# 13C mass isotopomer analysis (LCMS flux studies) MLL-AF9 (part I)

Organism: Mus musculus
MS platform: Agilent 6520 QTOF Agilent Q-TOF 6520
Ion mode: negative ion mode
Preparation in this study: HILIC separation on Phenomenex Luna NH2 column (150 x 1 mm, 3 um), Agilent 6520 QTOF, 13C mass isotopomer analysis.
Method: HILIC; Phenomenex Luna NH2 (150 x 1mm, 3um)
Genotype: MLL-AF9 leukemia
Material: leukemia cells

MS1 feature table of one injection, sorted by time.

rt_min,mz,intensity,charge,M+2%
27.35,663.455,1.6e3,-,-
27.35,889.486,1.5e3,1,-
27.35,967.516,1.3e3,-,-
27.35,772.516,1.2e3,-,-
27.35,957.249,1.2e3,-,-
27.37,483.134,3.4e3,-,-
27.37,549.089,3.0e3,-,-
27.37,965.515,2.9e3,-,-
27.37,224.029,2.2e3,-,-
27.37,458.229,1.6e3,-,-
27.37,493.101,1.5e3,-,-
27.39,525.131,3.8e3,1,-
27.39,734.497,3.5e3,-,-
27.39,331.264,1.4e3,-,-
27.40,343.085,3.3e3,1,94
27.40,369.240,1.2e3,-,-
27.40,330.979,1.2e3,-,-
27.42,457.245,4.6e3,-,-
27.42,518.141,4.3e3,-,-
27.42,966.517,1.8e3,-,-
27.42,1141.081,1.6e3,-,-
27.45,915.500,4.4e3,1,-
27.45,619.432,2.9e3,1,-
27.45,675.484,1.6e3,-,-
27.45,569.095,1.6e3,-,-
27.45,601.105,1.2e3,-,-
27.45,942.518,1.2e3,-,-
27.47,451.160,4.7e3,-,-
27.47,345.074,3.3e3,-,-
27.47,452.160,2.9e3,1,-
27.47,463.135,2.4e3,-,-
27.47,457.746,2.4e3,-,-
27.47,897.284,1.7e3,1,-
27.47,820.468,1.7e3,-,-
27.49,819.306,3.2e3,1,41
27.49,818.472,3.0e3,-,-
27.49,793.309,2.3e3,1,62
27.49,471.257,1.7e3,-,-
27.49,897.290,1.6e3,1,-
27.49,782.494,1.4e3,-,-
27.50,674.483,3.5e3,-,-
27.50,646.452,1.9e3,-,-
27.50,819.587,1.2e3,-,-
27.52,470.253,4.7e3,2,-
27.52,941.515,2.6e3,-,-
27.52,458.240,1.4e3,-,-
27.54,819.473,1.7e3,-,-
27.54,331.268,1.4e3,-,-
27.55,747.508,1.3e3,-,-
27.57,421.098,1.5e3,-,-
27.57,483.255,1.4e3,-,-
27.57,765.523,1.2e3,-,-
27.59,607.056,3.9e3,1,67
27.59,818.583,2.1e3,-,-
27.59,675.485,1.6e3,-,-
27.60,599.107,4.5e3,-,-
27.60,645.448,4.5e3,-,-
27.60,601.116,1.9e3,-,-
27.60,423.091,1.9e3,-,-
27.60,473.080,1.3e3,-,-
27.62,619.129,2.0e3,-,-
27.62,174.956,1.9e3,-,-
27.62,359.119,1.8e3,-,-
27.62,561.254,1.6e3,-,-
27.64,419.083,5.2e3,1,-
27.64,617.120,4.1e3,1,-
27.64,339.198,2.9e3,-,-
27.64,621.114,2.5e3,-,-
27.64,749.440,1.6e3,-,-
27.64,622.108,1.4e3,-,-
27.64,194.905,1.3e3,-,-
27.64,823.540,1.2e3,-,-
27.65,671.464,5.0e3,-,-
27.65,345.087,2.7e3,-,-
27.65,600.107,2.5e3,-,-
27.67,848.550,4.2e3,-,-
27.67,713.061,3.0e3,1,-
27.67,725.449,2.6e3,1,-
27.67,868.490,2.3e3,1,-
27.69,473.091,1.6e3,-,-
27.69,697.446,1.4e3,-,-
27.69,731.091,1.2e3,-,-
27.69,174.060,1.2e3,-,-
27.70,673.118,1.6e3,-,-
27.70,405.031,1.5e3,-,-
27.70,463.278,1.4e3,-,-
27.72,861.544,4.1e3,1,-
27.72,648.467,4.0e3,1,-
27.72,482.252,3.2e3,2,-
27.72,751.457,2.0e3,-,-
27.72,885.540,1.5e3,-,-
27.72,870.491,1.4e3,-,-
27.72,814.535,1.2e3,-,-
27.72,483.149,1.2e3,-,-
27.74,311.167,5.3e3,-,-
27.74,136.891,1.8e3,-,-
27.75,959.017,3.8e3,-,-
27.75,671.136,2.7e3,-,-
27.75,345.081,2.5e3,1,-
27.75,458.235,1.2e3,-,-
